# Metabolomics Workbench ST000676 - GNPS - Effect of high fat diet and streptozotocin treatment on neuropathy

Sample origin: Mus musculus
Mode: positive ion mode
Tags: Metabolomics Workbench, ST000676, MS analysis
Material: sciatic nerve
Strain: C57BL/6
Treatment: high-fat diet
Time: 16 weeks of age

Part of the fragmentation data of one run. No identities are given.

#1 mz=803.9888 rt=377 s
    146.9815 <7>
    184.0733 <81>
    603.5280 <11>
    604.5320 <31>
    605.6018 <8>
    605.6365 <8>
    618.5533 <100>
    619.5397 <8>
    621.4789 <18>
    623.6151 <12>
    641.6384 <9>
    688.6148 <26>
    745.4421 <8>
    745.4813 <13>
    745.5103 <15>
    782.5612 <9>
    783.5795 <19>
    801.0005 <7>

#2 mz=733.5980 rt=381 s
    125.0002 <5>
    184.0733 <100>
    185.0763 <38>
    731.2152 <10>

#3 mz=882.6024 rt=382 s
    184.0736 <10>
    579.5276 <1>
    605.4946 <1>
    605.5516 <12>
    623.6070 <1>
    639.6050 <1>
    697.4932 <1>
    697.5227 <2>
    782.5710 <11>
    783.5670 <1>
    783.6104 <1>
    784.5748 <1>
    802.6629 <1>
    865.5680 <1>
    865.6071 <1>
    879.8004 <1>
    882.5970 <100>

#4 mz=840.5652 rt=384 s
    184.0723 <4>
    655.5645 <100>
    699.5333 <71>
    782.5688 <38>
    840.5637 <92>

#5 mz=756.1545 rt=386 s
    124.9996 <5>
    184.0732 <100>
    185.0772 <4>
    262.2611 <4>
    558.5208 <17>
    560.5626 <3>
    572.4890 <7>
    575.4944 <3>
    576.5336 <22>
    600.5027 <5>
    614.5483 <3>
    696.4683 <8>
    731.6197 <6>
    738.5873 <43>
    738.6353 <5>
    753.5641 <4>
    753.5888 <19>
    753.6353 <4>

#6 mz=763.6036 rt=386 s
    184.0728 <13>
    185.0753 <3>
    186.0774 <2>
    577.5185 <1>
    578.5225 <9>
    606.5522 <1>
    622.4653 <1>
    622.5258 <5>
    720.4662 <1>
    763.5975 <100>

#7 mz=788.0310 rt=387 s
    184.0721 <11>
    603.5331 <100>

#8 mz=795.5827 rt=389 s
    579.5319 <100>
    608.5588 <4>
    610.5629 <5>
    626.5161 <5>
    654.5488 <20>
    777.5973 <3>
    778.5569 <19>
    795.5720 <90>

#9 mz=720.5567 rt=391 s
    184.0732 <31>
    285.2427 <17>
    313.2742 <19>
    523.4722 <38>
    541.4822 <11>
    703.5332 <2>
    718.2593 <1>
    720.5554 <100>

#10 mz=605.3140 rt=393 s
    117.0101 <5>
    337.2735 <3>
    338.2785 <3>
    347.1772 <1>
    403.2382 <1>
    575.3029 <28>
    588.4750 <1>
    605.3129 <100>

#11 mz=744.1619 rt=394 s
    264.2686 <8>
    546.5242 <14>
    564.5346 <18>
    601.5195 <11>
    602.5228 <100>
    603.5272 <37>
    726.5881 <45>

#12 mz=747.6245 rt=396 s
    184.0729 <100>
    185.0757 <20>
    285.2424 <4>
    311.2576 <12>
    312.2611 <10>
    313.2731 <15>
    314.2752 <12>
    339.2899 <4>
    340.2903 <4>
    549.4857 <13>
    550.4913 <43>
    567.5358 <4>
    568.5029 <17>
    606.5483 <3>
    729.5968 <20>
    745.1929 <5>

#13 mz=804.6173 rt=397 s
    184.0720 <12>
    605.5480 <30>
    619.5654 <9>
    746.5663 <100>

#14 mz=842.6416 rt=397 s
    184.0727 <11>
    657.5793 <69>
    784.5839 <100>

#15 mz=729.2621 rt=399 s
    184.0719 <8>
    252.2668 <5>
    264.2675 <39>
    265.2740 <17>
    284.2901 <5>
    339.2979 <5>
    530.5149 <11>
    531.5356 <6>
    547.5206 <5>
    548.5410 <43>
    549.5446 <49>
    550.5497 <6>
    566.5418 <14>
    566.5609 <8>
    567.5446 <19>
    567.5776 <6>
    710.5912 <47>
    711.5957 <100>

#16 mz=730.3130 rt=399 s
    184.0725 <6>
    589.5189 <100>
    712.5905 <5>

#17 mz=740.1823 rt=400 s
    184.0757 <9>
    262.2540 <10>
    313.2716 <16>
    535.5290 <7>
    542.5128 <9>
    557.4578 <4>
    557.4928 <3>
    560.5404 <32>
    578.5545 <5>
    598.5349 <3>
    599.4963 <100>
    625.5169 <19>
    681.4777 <60>
    722.5980 <76>
    738.2051 <4>

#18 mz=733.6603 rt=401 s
    124.9993 <3>
    184.0726 <100>
    185.0755 <42>
    186.0771 <17>
    715.6006 <8>
    731.2701 <4>

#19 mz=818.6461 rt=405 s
    184.0729 <29>
    633.5724 <5>
    677.5505 <14>
    760.5848 <100>

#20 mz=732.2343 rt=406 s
    184.0726 <100>
    185.0765 <7>
    591.5225 <5>
    713.6060 <8>
    714.6022 <4>

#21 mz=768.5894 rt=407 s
    184.0729 <17>
    627.5338 <34>
    760.5821 <11>
    768.5827 <100>

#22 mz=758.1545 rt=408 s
    184.0728 <100>
    185.0756 <4>

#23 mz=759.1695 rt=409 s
    184.0736 <100>
    185.0775 <12>
    605.5513 <4>
    735.5734 <4>
    756.5589 <4>
    757.5558 <8>

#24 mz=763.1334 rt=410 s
    125.0000 <5>
    184.0734 <100>
    185.0763 <33>
    186.0777 <15>

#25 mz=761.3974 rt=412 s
    86.0976 <4>
    125.0000 <8>
    184.0728 <100>
    185.0752 <33>
    497.3423 <3>
    759.1602 <13>

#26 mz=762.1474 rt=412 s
    125.0000 <6>
    184.0731 <100>
    185.0761 <28>
    186.0778 <4>
    759.1566 <3>

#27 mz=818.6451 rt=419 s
    184.0731 <5>
    633.5817 <100>
    677.5507 <43>
    760.5859 <35>

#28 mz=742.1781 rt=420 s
    184.0726 <39>
    264.2620 <6>
    267.2635 <6>
    339.2807 <7>
    341.3140 <13>
    506.3603 <5>
    544.5372 <17>
    562.5479 <38>
    580.5683 <11>
    601.5125 <65>
    601.5394 <25>
    603.5276 <20>
    627.5265 <47>
    627.5609 <6>
    724.6072 <100>
    724.6488 <13>
    725.5419 <13>

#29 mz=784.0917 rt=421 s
    184.0726 <100>
    185.0771 <7>
    583.5660 <3>
    586.5566 <3>
    600.5086 <9>
    603.5593 <4>
    603.5873 <5>
    604.5740 <8>
    724.4822 <12>
    724.5099 <11>
    725.5153 <4>
    765.6284 <28>
    766.5854 <15>
    766.6237 <10>
    766.6540 <3>
    782.5294 <3>

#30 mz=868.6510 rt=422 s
    184.0717 <10>
    683.5959 <56>
    810.6008 <100>
